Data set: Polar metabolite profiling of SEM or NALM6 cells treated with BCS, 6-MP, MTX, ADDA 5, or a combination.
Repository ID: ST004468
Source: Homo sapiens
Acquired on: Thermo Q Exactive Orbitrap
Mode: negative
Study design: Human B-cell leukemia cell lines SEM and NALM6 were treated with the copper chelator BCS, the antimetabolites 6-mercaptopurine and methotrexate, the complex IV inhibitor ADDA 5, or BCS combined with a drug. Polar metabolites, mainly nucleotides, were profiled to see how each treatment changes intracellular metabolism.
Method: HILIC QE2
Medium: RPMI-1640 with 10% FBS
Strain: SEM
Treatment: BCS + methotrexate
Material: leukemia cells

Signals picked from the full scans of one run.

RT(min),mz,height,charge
6.63,213.992,3.2e5,-
6.63,780.951,3.1e5,-
6.63,416.947,3.0e5,1
6.63,199.023,2.9e5,-
6.63,98.743,2.7e5,-
6.63,108.005,2.7e5,-
6.63,154.982,2.6e5,-
6.63,123.010,2.6e5,-
6.63,157.125,2.5e5,-
6.63,363.037,2.5e5,-
6.63,395.167,2.4e5,-
6.63,124.989,2.4e5,-
6.63,594.979,2.4e5,1
6.63,352.016,2.4e5,-
6.63,139.024,2.3e5,-
6.63,131.038,2.2e5,-
6.63,154.964,2.1e5,-
6.63,168.014,2.0e5,-
6.65,269.039,3.0e6,1
6.65,391.034,2.5e6,1
6.65,335.017,2.5e6,1
6.65,586.993,9.0e5,-
6.65,436.046,7.0e5,1
6.65,382.966,4.5e5,-
6.65,537.009,3.5e5,-
6.65,556.024,2.2e5,-
6.66,106.042,2.7e6,-
6.66,246.024,8.9e5,1
6.66,136.042,6.6e5,-
6.66,213.982,3.7e5,-
6.66,127.005,2.9e5,-
6.66,121.031,2.8e5,-
6.66,218.029,2.1e5,-
6.68,89.024,2.0e6,-
6.68,173.010,1.8e6,-
6.68,99.009,1.6e6,-
6.68,272.002,1.1e6,-
6.68,233.031,1.1e6,-
6.68,350.976,6.1e5,-
6.68,177.042,4.3e5,-
6.68,110.026,3.9e5,-
6.68,226.997,2.5e5,-
6.68,192.024,2.3e5,-
6.75,245.016,2.5e6,-
6.75,147.031,2.2e6,-
6.75,111.010,1.2e6,1
6.75,87.009,8.4e5,-
6.75,246.023,6.2e5,-
6.75,85.029,5.7e5,-
6.75,226.997,4.2e5,1
6.75,98.025,3.5e5,-
6.75,71.014,3.2e5,-
6.75,316.040,3.1e5,-
6.75,383.047,2.6e5,1
6.75,102.020,2.4e5,-
6.75,163.026,2.0e5,-
6.77,395.956,2.2e5,-
6.78,272.002,1.1e6,1
6.78,105.020,5.4e5,-
6.78,207.052,2.4e5,-
6.83,246.023,8.9e5,-
6.85,245.972,8.4e5,-
6.85,625.952,3.6e5,1
6.85,641.946,2.9e5,-
6.85,410.960,2.8e5,-
6.85,277.944,2.8e5,-
6.90,233.031,4.3e5,-
6.93,187.023,2.3e6,-
6.93,555.021,2.3e6,1
6.93,124.000,2.2e6,-
6.93,382.966,2.1e6,1
6.93,351.012,2.0e6,1
6.93,791.944,1.9e6,-
6.93,537.009,1.2e6,1
6.93,426.937,1.2e6,1
6.93,126.987,1.1e6,-
6.93,245.972,1.1e6,1
6.93,316.040,9.6e5,1
6.93,409.043,9.6e5,1
6.93,390.037,9.4e5,-
6.93,586.993,8.8e5,1
6.93,379.978,8.5e5,-
6.93,261.010,7.8e5,1
6.93,323.062,6.6e5,-
6.93,380.986,5.9e5,1
6.93,394.758,5.8e5,1
6.93,277.944,5.7e5,-
6.93,165.042,5.3e5,-
6.93,553.004,4.6e5,1
6.93,436.046,4.6e5,1
6.93,98.743,4.5e5,-
6.93,366.987,4.4e5,-
6.93,151.982,4.3e5,-
6.93,373.022,4.3e5,-
6.93,278.983,4.2e5,-
6.93,273.977,4.1e5,1
6.93,303.974,4.1e5,-
6.93,121.001,4.0e5,-
6.93,390.049,3.9e5,-
6.93,295.885,3.8e5,-
6.93,261.980,3.8e5,-
6.93,154.982,3.8e5,-
6.93,181.027,3.7e5,-
6.93,289.037,3.6e5,-
6.93,410.960,3.6e5,1
6.93,288.034,3.6e5,-
6.93,321.001,3.6e5,-
6.93,275.979,3.6e5,-
6.93,398.957,3.5e5,-
6.93,458.902,3.5e5,-
6.93,625.951,3.2e5,1
6.93,108.005,3.2e5,-
6.93,416.947,2.9e5,1
6.93,395.180,2.9e5,-
6.93,233.016,2.8e5,-
6.93,256.047,2.8e5,-
6.93,408.059,2.8e5,-
6.93,297.883,2.7e5,-
6.93,364.062,2.7e5,-
6.93,593.978,2.7e5,-
6.93,212.057,2.6e5,-
6.93,330.047,2.6e5,-
6.93,378.970,2.5e5,-
6.93,413.085,2.5e5,-
6.93,135.987,2.4e5,-
6.93,248.078,2.4e5,-
6.93,395.166,2.3e5,-
6.93,248.002,2.3e5,-
6.93,232.008,2.3e5,-
6.93,362.042,2.2e5,-
6.93,408.047,2.1e5,-
6.93,183.989,2.1e5,-
6.93,87.885,2.1e5,-
6.93,286.919,2.0e5,-
6.95,233.031,8.2e5,-
6.95,272.002,6.0e5,-
6.98,391.033,2.6e6,-
6.98,258.985,2.5e6,-
6.98,260.993,2.4e6,1
6.98,246.023,2.2e6,-
6.98,382.965,1.7e6,1
6.98,229.987,1.6e6,1
6.98,537.009,8.0e5,1
6.98,261.010,6.8e5,-
6.98,316.040,6.1e5,-
6.98,390.037,5.8e5,-
6.98,363.037,5.3e5,-
6.98,379.978,4.9e5,-
6.98,556.024,4.7e5,1
6.98,323.062,4.5e5,-
6.98,192.031,4.3e5,-
6.98,283.264,3.8e5,-
6.98,261.981,2.9e5,-
6.98,458.902,2.9e5,-
6.98,553.004,2.8e5,-
6.98,256.047,2.8e5,-
6.98,398.957,2.7e5,-
6.98,780.951,2.6e5,-
6.98,352.015,2.6e5,-
6.98,248.078,2.4e5,-
6.98,295.885,2.4e5,-
6.98,373.022,2.4e5,-
6.98,289.037,2.4e5,-
6.98,408.059,2.3e5,-
6.98,280.057,2.3e5,-
6.98,276.072,2.0e5,-
6.98,297.883,2.0e5,-
7.03,147.031,1.7e6,1
7.03,87.009,6.6e5,-
7.03,272.002,5.0e5,-
7.03,177.042,4.6e5,-
7.03,105.020,4.5e5,-
7.03,101.025,4.4e5,-
7.03,112.989,4.0e5,-
7.03,190.037,3.9e5,-
7.03,117.021,2.5e5,-
7.03,88.004,2.1e5,-
7.05,245.015,2.2e6,1
7.05,269.039,1.4e6,-
7.05,246.023,5.5e5,-
7.05,350.976,4.7e5,-
7.05,316.040,2.3e5,-
7.07,426.938,6.3e5,-
7.07,555.021,4.8e5,-
7.07,394.992,3.7e5,-
7.07,367.007,3.4e5,-
7.07,390.037,2.5e5,-
7.07,410.960,2.1e5,-
7.13,199.010,3.0e6,-
7.13,233.982,2.8e6,-
7.13,641.944,2.8e6,1
7.13,242.982,2.5e6,-
7.13,426.937,2.4e6,1
7.13,261.966,2.4e6,-
7.13,227.005,2.3e6,-
7.13,410.959,2.3e6,1
7.13,175.026,2.2e6,-
7.13,330.046,2.1e6,-
7.13,154.964,1.9e6,-
7.13,151.982,1.8e6,1
